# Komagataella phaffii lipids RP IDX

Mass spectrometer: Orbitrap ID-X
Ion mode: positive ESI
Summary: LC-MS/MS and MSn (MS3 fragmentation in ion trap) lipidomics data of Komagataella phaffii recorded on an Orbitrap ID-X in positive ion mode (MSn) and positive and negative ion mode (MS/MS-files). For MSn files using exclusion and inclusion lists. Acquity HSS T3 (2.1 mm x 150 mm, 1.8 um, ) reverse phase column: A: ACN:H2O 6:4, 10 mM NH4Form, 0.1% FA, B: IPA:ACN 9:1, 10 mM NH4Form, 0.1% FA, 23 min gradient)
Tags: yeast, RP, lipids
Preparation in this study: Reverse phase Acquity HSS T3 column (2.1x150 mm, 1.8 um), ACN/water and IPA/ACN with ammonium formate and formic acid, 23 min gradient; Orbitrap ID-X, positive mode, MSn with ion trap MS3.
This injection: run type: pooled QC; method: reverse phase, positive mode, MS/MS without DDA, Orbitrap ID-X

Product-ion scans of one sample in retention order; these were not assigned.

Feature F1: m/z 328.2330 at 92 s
80.948: 54.9
105.975: 34.0
202.078: 15.3
283.176: 100.0

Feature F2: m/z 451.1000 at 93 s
99.130: 8.8
174.137: 7.6
202.078: 3.3
204.789: 8.8
212.237: 12.8
237.077: 13.2
256.266: 13.0
300.290: 17.2
344.318: 19.0
388.343: 8.6
451.101: 100.0

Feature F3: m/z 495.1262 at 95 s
84.027: 13.7
147.108: 14.0
202.078: 4.7
212.237: 18.8
256.264: 17.7
300.288: 22.5
344.317: 38.5
374.217: 16.0
388.347: 17.8
461.431: 19.4
495.127: 100.0

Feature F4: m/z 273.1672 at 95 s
66.090: 13.9
80.947: 16.1
90.976: 30.9
157.006: 12.2
202.078: 4.1
273.168: 100.0

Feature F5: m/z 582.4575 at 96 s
202.078: 2.3
344.316: 9.1
351.412: 5.7
388.345: 10.5
582.459: 100.0

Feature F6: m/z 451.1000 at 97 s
82.920: 10.6
116.020: 13.7
121.933: 12.8
202.078: 4.3
212.238: 37.7
237.077: 19.0
256.263: 21.5
257.266: 19.2
300.290: 21.9
344.316: 14.5
348.916: 12.7
388.343: 17.1
437.508: 13.1
451.101: 100.0

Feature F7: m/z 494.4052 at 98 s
147.101: 3.7
147.114: 3.0
202.078: 1.2
300.290: 8.3
344.317: 10.1
388.347: 5.3
432.371: 4.2
468.167: 3.1
494.407: 100.0

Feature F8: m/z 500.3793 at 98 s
97.065: 5.6
117.091: 22.4
137.013: 5.4
147.096: 8.4
147.110: 9.1
175.133: 25.8
233.175: 19.8
291.217: 9.6
315.233: 5.6
403.920: 6.1
425.303: 5.7
464.384: 5.6
483.282: 8.6
483.355: 100.0
500.381: 33.3

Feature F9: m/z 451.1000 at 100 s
74.096: 40.9
80.948: 45.6
99.061: 27.9
136.020: 28.9
202.078: 9.1
212.238: 89.1
237.076: 43.8
256.265: 55.0
300.291: 87.7
301.294: 46.1
344.314: 52.2
451.102: 100.0

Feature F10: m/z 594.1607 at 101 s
538.541: 4.5
577.136: 100.0
578.122: 6.5
594.163: 15.2

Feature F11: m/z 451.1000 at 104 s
80.948: 61.0
147.102: 42.8
147.114: 50.9
202.078: 14.1
212.238: 100.0
256.264: 73.7
293.302: 38.5
300.290: 40.7
305.974: 45.3

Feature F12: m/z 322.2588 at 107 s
74.096: 100.0
80.948: 22.6
82.945: 16.6
147.104: 15.4
171.138: 51.2
172.141: 27.1
202.078: 3.5
259.172: 12.3
322.259: 21.4
